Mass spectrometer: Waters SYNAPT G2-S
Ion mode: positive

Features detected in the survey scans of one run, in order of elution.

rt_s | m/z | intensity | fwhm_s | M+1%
290 | 149.9064 | 9.6e2 | 136 | -
290 | 291.8579 | 6.5e2 | 88 | -
290 | 215.8892 | 5.9e2 | 93 | -
290 | 385.8402 | 5.0e2 | 45 | -
290 | 138.9649 | 4.8e2 | 48 | -
290 | 250.9535 | 4.0e2 | 137 | -
290 | 192.9259 | 3.5e2 | 23 | -
290 | 185.8857 | 3.4e2 | 84 | -
290 | 110.0085 | 2.9e2 | 48 | -
290 | 115.9791 | 2.8e2 | 64 | -
290 | 207.9836 | 2.7e2 | 65 | -
290 | 230.0949 | 2.2e2 | 28 | -
290 | 369.8297 | 1.7e2 | 33 | -
293 | 413.2045 | 1.7e3 | 23 | -
293 | 227.8839 | 9.5e2 | 89 | -
293 | 193.9164 | 8.4e2 | 88 | -
293 | 246.8935 | 6.7e2 | 113 | -
293 | 206.9472 | 4.6e2 | 63 | -
293 | 171.0991 | 4.0e2 | 56 | -
293 | 243.8857 | 3.9e2 | 40 | -
293 | 234.9415 | 3.4e2 | 64 | -
293 | 178.1224 | 2.7e2 | 108 | -
293 | 116.9714 | 2.5e2 | 104 | -
293 | 218.8696 | 2.5e2 | 28 | -
293 | 116.9625 | 2.1e2 | 40 | -
298 | 177.1273 | 6.5e2 | 23 | -
298 | 697.8482 | 4.6e2 | 36 | -
298 | 140.9946 | 4.3e2 | 173 | -
298 | 282.2211 | 4.0e2 | 43 | -
298 | 216.9388 | 2.4e2 | 20 | -
298 | 251.9082 | 2.4e2 | 23 | -
298 | 149.9562 | 2.4e2 | 32 | -
298 | 105.9535 | 1.9e2 | 48 | -
298 | 484.1168 | 1.6e2 | 20 | -
301 | 242.8915 | 5.4e2 | 96 | -
301 | 205.0613 | 4.3e2 | 23 | -
301 | 219.8990 | 3.5e2 | 32 | -
306 | 196.9121 | 9.3e2 | 247 | -
306 | 192.9307 | 6.3e2 | 76 | -
306 | 275.8881 | 5.1e2 | 56 | -
306 | 365.1054 | 4.5e2 | 88 | -
306 | 288.9192 | 3.5e2 | 93 | -
306 | 335.8629 | 2.8e2 | 56 | -
306 | 280.0957 | 2.5e2 | 41 | -
306 | 182.0582 | 2.1e2 | 36 | -
306 | 166.0839 | 1.7e2 | 28 | -
306 | 460.2480 | 1.7e2 | 16 | -
309 | 286.9202 | 1.3e3 | 206 | -
309 | 209.9402 | 9.0e2 | 51 | -
309 | 213.9223 | 7.8e2 | 141 | -
309 | 210.9423 | 2.7e2 | 41 | -
309 | 308.8690 | 2.4e2 | 56 | -
309 | 201.8646 | 2.3e2 | 20 | -
309 | 220.9336 | 2.1e2 | 32 | -
314 | 361.1820 | 1.4e3 | 28 | 45
314 | 156.8900 | 1.1e3 | 250 | -
314 | 161.0955 | 1.1e3 | 20 | -
314 | 699.3713 | 1.1e3 | 36 | -
314 | 247.8942 | 5.5e2 | 20 | -
314 | 193.1292 | 4.1e2 | 84 | -
314 | 193.9319 | 3.5e2 | 68 | -
314 | 226.9511 | 3.4e2 | 36 | -
314 | 133.9753 | 2.6e2 | 28 | -
314 | 302.0786 | 1.7e2 | 33 | -
318 | 425.7506 | 1.8e3 | 16 | -
318 | 309.9362 | 1.4e3 | 243 | -
318 | 142.9662 | 1.3e3 | 284 | -
318 | 133.0857 | 1.2e3 | 20 | -
318 | 179.9169 | 9.2e2 | 165 | -
318 | 270.9064 | 8.4e2 | 56 | -
318 | 188.1035 | 8.1e2 | 25 | -
318 | 254.1425 | 6.9e2 | 20 | -
318 | 237.9375 | 4.8e2 | 141 | -
318 | 243.8982 | 4.1e2 | 56 | -
318 | 140.9602 | 3.3e2 | 76 | -
318 | 258.8867 | 3.3e2 | 96 | -
318 | 172.8619 | 2.5e2 | 64 | -
318 | 176.9322 | 2.5e2 | 20 | -
321 | 192.9483 | 2.1e3 | 227 | -
321 | 102.0130 | 7.5e2 | 251 | -
321 | 225.9106 | 3.0e2 | 28 | -
321 | 355.0709 | 2.5e2 | 56 | -
321 | 149.9268 | 2.5e2 | 76 | -
321 | 144.9918 | 2.2e2 | 69 | -
321 | 218.8646 | 2.1e2 | 40 | -
321 | 119.9560 | 2.0e2 | 25 | -
321 | 169.9134 | 1.6e2 | 28 | -
326 | 172.9768 | 9.6e2 | 138 | -
326 | 173.9304 | 5.5e2 | 89 | -
326 | 357.8406 | 5.4e2 | 60 | -
326 | 138.9637 | 5.2e2 | 202 | -
326 | 139.9628 | 3.0e2 | 36 | -
326 | 149.0228 | 3.0e2 | 101 | -
326 | 248.9035 | 3.0e2 | 56 | -
326 | 303.8836 | 2.7e2 | 28 | -
326 | 165.0477 | 2.6e2 | 48 | -
326 | 263.8723 | 1.9e2 | 36 | -
326 | 141.0708 | 1.9e2 | 25 | -
326 | 235.1317 | 1.8e2 | 36 | -
329 | 177.9020 | 6.3e2 | 60 | -
329 | 279.8633 | 5.6e2 | 40 | -
329 | 201.8868 | 4.7e2 | 166 | -
329 | 307.0836 | 4.1e2 | 40 | -
329 | 210.9298 | 4.0e2 | 41 | -
329 | 100.9318 | 2.3e2 | 56 | -
329 | 124.9767 | 2.2e2 | 32 | -
334 | 290.8575 | 1.8e3 | 211 | -
334 | 117.9348 | 1.7e3 | 259 | -
334 | 188.9374 | 8.5e2 | 60 | -
334 | 197.9163 | 7.3e2 | 181 | -
334 | 247.8914 | 5.5e2 | 41 | -
334 | 209.9458 | 5.1e2 | 81 | -
334 | 213.1081 | 4.5e2 | 45 | -
338 | 755.6210 | 1.7e3 | 28 | -
338 | 255.8775 | 4.2e2 | 33 | -
338 | 182.9325 | 3.7e2 | 28 | -
338 | 127.9752 | 2.9e2 | 16 | -
342 | 149.9069 | 8.9e2 | 45 | -
342 | 159.9573 | 4.6e2 | 108 | -
342 | 197.9190 | 2.9e2 | 28 | -
346 | 480.2532 | 5.8e2 | 15 | -
346 | 219.9302 | 4.9e2 | 76 | -
349 | 383.1954 | 2.3e3 | 20 | -
349 | 613.3371 | 2.0e3 | 32 | -
349 | 232.1287 | 1.9e3 | 25 | -
349 | 330.2252 | 1.8e3 | 28 | -
349 | 331.2074 | 1.7e3 | 20 | -
349 | 239.0880 | 6.0e2 | 37 | -
354 | 746.4204 | 6.1e2 | 25 | -
358 | 715.1975 | 1.7e3 | 17 | -
358 | 273.1660 | 1.4e3 | 42 | -
358 | 215.1254 | 8.6e2 | 28 | -
366 | 745.4150 | 2.2e3 | 17 | -
366 | 210.1148 | 1.5e3 | 17 | -
366 | 199.1247 | 8.9e2 | 25 | -
371 | 525.2661 | 1.6e3 | 29 | -
375 | 161.0953 | 1.3e3 | 29 | -
378 | 813.6656 | 1.9e3 | 33 | -
378 | 849.4629 | 1.7e3 | 21 | -
378 | 832.5280 | 1.3e3 | 24 | -
378 | 814.5133 | 1.2e3 | 21 | -
387 | 512.2662 | 2.3e3 | 30 | -
392 | 762.5006 | 2.3e3 | 54 | -
392 | 778.5343 | 1.7e3 | 50 | -
392 | 788.5133 | 1.4e3 | 42 | -
395 | 213.1635 | 2.3e3 | 16 | -
395 | 494.2541 | 2.1e3 | 35 | -
395 | 516.2343 | 2.0e3 | 12 | -
395 | 811.5982 | 1.5e3 | 50 | -
395 | 734.5661 | 1.3e3 | 30 | -
395 | 105.0693 | 1.1e3 | 42 | -
400 | 500.2454 | 2.0e3 | 26 | -
400 | 177.1271 | 1.3e3 | 68 | -
404 | 307.2403 | 1.3e3 | 21 | -
404 | 743.5375 | 1.2e3 | 30 | -
404 | 649.5142 | 1.1e3 | 33 | -
408 | 717.5222 | 1.4e3 | 59 | -
408 | 403.7511 | 1.2e3 | 21 | -
413 | 556.2216 | 1.5e3 | 38 | -
413 | 830.5532 | 1.4e3 | 26 | -
416 | 447.2702 | 1.2e3 | 21 | -
416 | 787.5031 | 1.1e3 | 17 | -
416 | 372.2595 | 1.1e3 | 17 | -
421 | 478.3270 | 1.7e3 | 17 | -
421 | 629.5370 | 1.0e3 | 21 | -
425 | 321.1661 | 1.6e3 | 26 | -
430 | 770.5469 | 2.2e3 | 21 | -
430 | 553.2132 | 2.2e3 | 46 | -
430 | 267.0972 | 2.0e3 | 26 | -
430 | 429.1685 | 1.3e3 | 21 | -
430 | 628.2449 | 1.2e3 | 26 | -
430 | 613.2426 | 9.9e2 | 26 | -
434 | 395.2383 | 2.0e3 | 25 | -
434 | 333.2036 | 2.0e3 | 46 | -
434 | 277.5959 | 1.9e3 | 38 | -
434 | 557.2443 | 1.8e3 | 35 | -
434 | 363.1764 | 1.4e3 | 35 | -
434 | 821.3752 | 1.2e3 | 21 | -
434 | 191.1428 | 1.1e3 | 77 | -
434 | 415.2071 | 1.1e3 | 35 | -
437 | 229.1582 | 2.2e3 | 35 | -
437 | 149.1326 | 2.1e3 | 46 | -
437 | 175.1115 | 2.0e3 | 25 | -
437 | 207.1374 | 1.9e3 | 59 | -
437 | 352.1551 | 1.9e3 | 21 | -
437 | 277.1944 | 1.7e3 | 21 | -
437 | 215.1428 | 1.7e3 | 33 | -
437 | 235.1473 | 1.6e3 | 17 | -
437 | 423.1960 | 1.5e3 | 47 | -
437 | 417.2217 | 1.5e3 | 51 | -
437 | 189.1268 | 1.4e3 | 43 | -
437 | 382.2033 | 1.3e3 | 16 | -
437 | 265.1934 | 1.0e3 | 33 | -
437 | 743.5357 | 9.3e2 | 71 | -
442 | 259.6156 | 2.2e3 | 30 | -
442 | 818.3998 | 2.2e3 | 26 | -
442 | 553.2017 | 2.2e3 | 35 | -
442 | 194.1080 | 2.2e3 | 25 | -
442 | 167.0850 | 2.1e3 | 21 | -
442 | 243.1737 | 1.9e3 | 33 | -
442 | 305.1711 | 1.8e3 | 30 | -
442 | 366.1719 | 1.6e3 | 21 | -
442 | 598.2110 | 1.6e3 | 21 | -
442 | 268.6004 | 1.6e3 | 21 | -
442 | 193.1007 | 1.6e3 | 25 | -
442 | 349.1973 | 1.5e3 | 64 | -
442 | 347.1822 | 1.5e3 | 68 | -
442 | 263.1790 | 1.4e3 | 25 | -
442 | 408.2172 | 1.3e3 | 21 | -
446 | 373.1974 | 2.1e3 | 84 | -
446 | 814.8928 | 2.1e3 | 21 | -
446 | 516.1828 | 1.9e3 | 30 | -
446 | 822.8817 | 1.8e3 | 21 | -
446 | 544.1787 | 1.5e3 | 26 | -
451 | 401.2290 | 2.3e3 | 26 | -
451 | 379.2439 | 2.0e3 | 59 | -
451 | 399.2117 | 1.5e3 | 51 | -
451 | 309.2024 | 1.4e3 | 35 | -
455 | 287.1997 | 2.2e3 | 51 | -
455 | 423.1786 | 1.1e3 | 26 | -
460 | 378.2598 | 2.3e3 | 47 | -
460 | 355.1864 | 1.5e3 | 42 | -
460 | 494.2550 | 1.3e3 | 21 | -
463 | 381.3139 | 1.8e3 | 21 | -
463 | 505.2746 | 1.5e3 | 29 | -
463 | 572.2935 | 1.4e3 | 29 | -
463 | 485.2846 | 1.2e3 | 21 | -
463 | 534.2475 | 1.2e3 | 42 | -
463 | 422.2943 | 6.6e2 | 33 | -
467 | 622.3052 | 1.6e3 | 72 | -
467 | 481.2955 | 1.4e3 | 47 | -
467 | 494.2918 | 1.2e3 | 34 | -
467 | 667.2800 | 1.2e3 | 45 | -
467 | 277.1763 | 1.1e3 | 47 | -
472 | 387.2828 | 1.6e3 | 26 | -
472 | 320.1437 | 8.0e2 | 34 | -
476 | 411.2878 | 2.2e3 | 17 | -
476 | 345.2030 | 1.2e3 | 34 | -
476 | 343.1907 | 1.0e3 | 42 | -
476 | 619.2815 | 9.9e2 | 47 | -
481 | 568.2611 | 1.8e3 | 50 | -
481 | 298.2731 | 1.6e3 | 30 | -
481 | 479.3027 | 1.5e3 | 24 | -
481 | 467.2771 | 1.3e3 | 21 | -
481 | 597.3328 | 8.1e2 | 29 | -
481 | 812.6033 | 6.8e2 | 29 | -
484 | 665.2629 | 2.2e3 | 54 | -
484 | 545.2646 | 9.2e2 | 51 | -
484 | 103.9556 | 7.6e2 | 38 | -
489 | 657.2514 | 1.1e3 | 47 | -
489 | 390.9916 | 1.1e3 | 56 | -
489 | 161.0957 | 9.7e2 | 47 | -
489 | 179.0641 | 9.6e2 | 45 | -
489 | 215.8892 | 8.5e2 | 33 | -
493 | 621.3292 | 1.2e3 | 38 | -
493 | 165.9906 | 1.2e3 | 81 | -
497 | 538.2525 | 1.5e3 | 30 | -
497 | 524.2966 | 1.4e3 | 42 | -
497 | 398.3384 | 1.4e3 | 119 | -
497 | 508.3005 | 1.2e3 | 47 | -
497 | 443.2025 | 1.1e3 | 25 | -
497 | 169.1007 | 1.1e3 | 33 | -
497 | 301.0738 | 6.7e2 | 34 | -
502 | 482.2903 | 2.0e3 | 77 | -
502 | 401.1909 | 1.9e3 | 25 | -
502 | 604.2914 | 1.8e3 | 64 | -
502 | 117.9595 | 1.6e3 | 223 | -
502 | 581.3044 | 1.4e3 | 64 | -
502 | 371.1613 | 1.3e3 | 33 | -
502 | 361.1978 | 1.2e3 | 25 | -
502 | 667.3087 | 1.1e3 | 38 | -
502 | 291.1923 | 1.1e3 | 51 | -
502 | 339.1571 | 1.1e3 | 33 | -
502 | 100.5101 | 8.5e2 | 54 | -
502 | 143.9807 | 6.5e2 | 30 | -
505 | 659.2542 | 1.9e3 | 63 | -
505 | 585.3254 | 1.3e3 | 54 | -
505 | 339.1137 | 1.2e3 | 51 | -
505 | 639.2808 | 1.1e3 | 51 | -
510 | 117.0696 | 2.2e3 | 30 | -
514 | 547.2865 | 2.0e3 | 25 | -
519 | 431.2357 | 2.1e3 | 25 | -
519 | 126.9600 | 1.4e3 | 97 | -
523 | 109.1013 | 2.0e3 | 111 | -
523 | 556.2224 | 1.4e3 | 60 | -
527 | 708.4031 | 1.8e3 | 18 | -
527 | 623.3471 | 1.4e3 | 60 | -
527 | 527.3167 | 1.3e3 | 35 | -
532 | 811.5875 | 1.4e3 | 42 | -
549 | 651.5278 | 2.0e3 | 81 | -
549 | 619.3104 | 1.6e3 | 43 | -
553 | 592.3572 | 2.0e3 | 39 | -
553 | 361.1655 | 1.6e3 | 55 | -
553 | 629.5389 | 1.2e3 | 102 | -
562 | 762.5001 | 1.9e3 | 74 | -
565 | 264.2678 | 2.2e3 | 99 | -
565 | 385.8331 | 1.9e3 | 107 | -
565 | 808.4897 | 1.9e3 | 21 | -
565 | 745.4176 | 1.6e3 | 21 | -
570 | 749.5116 | 2.0e3 | 34 | -
570 | 730.5339 | 1.8e3 | 38 | -
583 | 171.1492 | 2.2e3 | 89 | -
583 | 199.1804 | 1.2e3 | 178 | -
583 | 382.3146 | 1.0e3 | 174 | -
587 | 845.5214 | 2.1e3 | 42 | -
595 | 769.5431 | 2.2e3 | 22 | -
595 | 759.9354 | 7.9e2 | 29 | -
600 | 678.4622 | 2.3e3 | 33 | -
600 | 726.4649 | 2.2e3 | 20 | -
600 | 759.5227 | 2.1e3 | 24 | 72
600 | 760.0802 | 1.3e3 | 20 | -
600 | 759.4878 | 1.2e3 | 24 | -
600 | 282.2205 | 9.9e2 | 20 | -
600 | 759.5056 | 7.4e2 | 32 | -
604 | 770.0561 | 1.8e3 | 29 | -
604 | 759.6334 | 1.5e3 | 34 | -
604 | 759.9132 | 1.1e3 | 29 | -
604 | 760.1881 | 1.1e3 | 24 | -
604 | 758.6414 | 9.8e2 | 29 | -
604 | 760.0946 | 9.0e2 | 25 | -
604 | 758.8076 | 7.8e2 | 20 | -
604 | 760.9547 | 7.2e2 | 29 | -
604 | 814.6348 | 5.9e2 | 52 | -
612 | 762.5125 | 7.7e2 | 42 | -
612 | 759.4332 | 7.1e2 | 25 | -
616 | 725.5546 | 2.0e3 | 40 | -
616 | 820.5125 | 2.0e3 | 29 | -
616 | 756.5523 | 1.5e3 | 32 | -
616 | 835.6639 | 1.1e3 | 37 | -
616 | 760.1278 | 8.9e2 | 29 | -
616 | 801.5346 | 8.3e2 | 49 | -
616 | 760.2158 | 8.3e2 | 34 | -
616 | 759.1729 | 6.2e2 | 20 | -
616 | 326.3773 | 6.0e2 | 49 | -
616 | 759.3908 | 5.6e2 | 37 | 145
616 | 600.5028 | 4.5e2 | 49 | -
620 | 789.6195 | 1.8e3 | 32 | -
620 | 828.5268 | 1.1e3 | 37 | -
620 | 830.5466 | 1.1e3 | 32 | -
620 | 781.9350 | 8.7e2 | 24 | -
620 | 783.0609 | 6.4e2 | 34 | -
620 | 795.5690 | 5.3e2 | 29 | -
624 | 793.5562 | 1.7e3 | 28 | -
624 | 789.5128 | 1.2e3 | 37 | -
624 | 778.4757 | 7.9e2 | 94 | -
624 | 792.5381 | 6.5e2 | 28 | -
629 | 836.5363 | 8.8e2 | 32 | -
629 | 122.0962 | 5.6e2 | 81 | -
632 | 849.5524 | 1.7e3 | 25 | -
632 | 725.5506 | 1.2e3 | 45 | -
632 | 814.5493 | 1.1e3 | 20 | -
632 | 804.4816 | 5.3e2 | 32 | -
632 | 671.5696 | 4.0e2 | 24 | -
637 | 840.5747 | 7.3e2 | 62 | -
637 | 236.1667 | 5.5e2 | 37 | -
637 | 150.1025 | 5.0e2 | 20 | -
637 | 136.1117 | 4.8e2 | 17 | -
641 | 837.5894 | 2.0e3 | 12 | -
641 | 794.5946 | 1.1e3 | 15 | -
641 | 162.1027 | 7.8e2 | 24 | -
641 | 335.1238 | 7.2e2 | 24 | -
641 | 629.4201 | 7.0e2 | 20 | -
644 | 848.5533 | 1.5e3 | 20 | -
644 | 261.1313 | 5.3e2 | 15 | -
644 | 125.0907 | 4.4e2 | 28 | -
649 | 788.6165 | 1.9e3 | 28 | -
649 | 818.5604 | 1.9e3 | 20 | 44
649 | 824.5481 | 1.7e3 | 40 | -
649 | 185.1144 | 7.7e2 | 77 | -
649 | 163.0973 | 4.1e2 | 15 | -
652 | 174.1275 | 1.0e3 | 158 | -
652 | 668.5925 | 7.2e2 | 17 | -
657 | 741.4918 | 1.3e3 | 20 | -
657 | 812.5499 | 8.6e2 | 32 | -
661 | 812.5349 | 2.3e3 | 28 | 57
661 | 618.6152 | 1.7e3 | 37 | 65
661 | 824.5203 | 1.4e3 | 28 | -
661 | 816.5747 | 1.0e3 | 40 | -
665 | 798.5511 | 1.1e3 | 28 | -
665 | 789.5180 | 9.6e2 | 41 | -
665 | 813.5271 | 9.6e2 | 45 | -
665 | 658.6119 | 9.2e2 | 40 | -
665 | 768.5859 | 8.6e2 | 37 | -
665 | 820.5425 | 8.0e2 | 98 | -
665 | 635.4824 | 5.6e2 | 20 | -
669 | 441.2955 | 2.2e3 | 20 | -
669 | 763.5023 | 1.6e3 | 28 | -
669 | 825.5381 | 1.6e3 | 37 | -
669 | 751.5119 | 1.3e3 | 37 | -
669 | 832.5668 | 1.1e3 | 33 | -
669 | 133.0635 | 5.9e2 | 60 | -
669 | 315.1761 | 5.8e2 | 118 | -
669 | 636.6230 | 4.7e2 | 32 | -
672 | 715.4808 | 1.2e3 | 28 | -
677 | 123.0916 | 1.3e3 | 149 | -
677 | 663.4569 | 9.6e2 | 17 | -
677 | 658.6012 | 8.1e2 | 33 | -
677 | 796.5499 | 6.9e2 | 53 | -
677 | 150.1022 | 5.8e2 | 17 | -
681 | 125.0823 | 1.7e3 | 158 | -
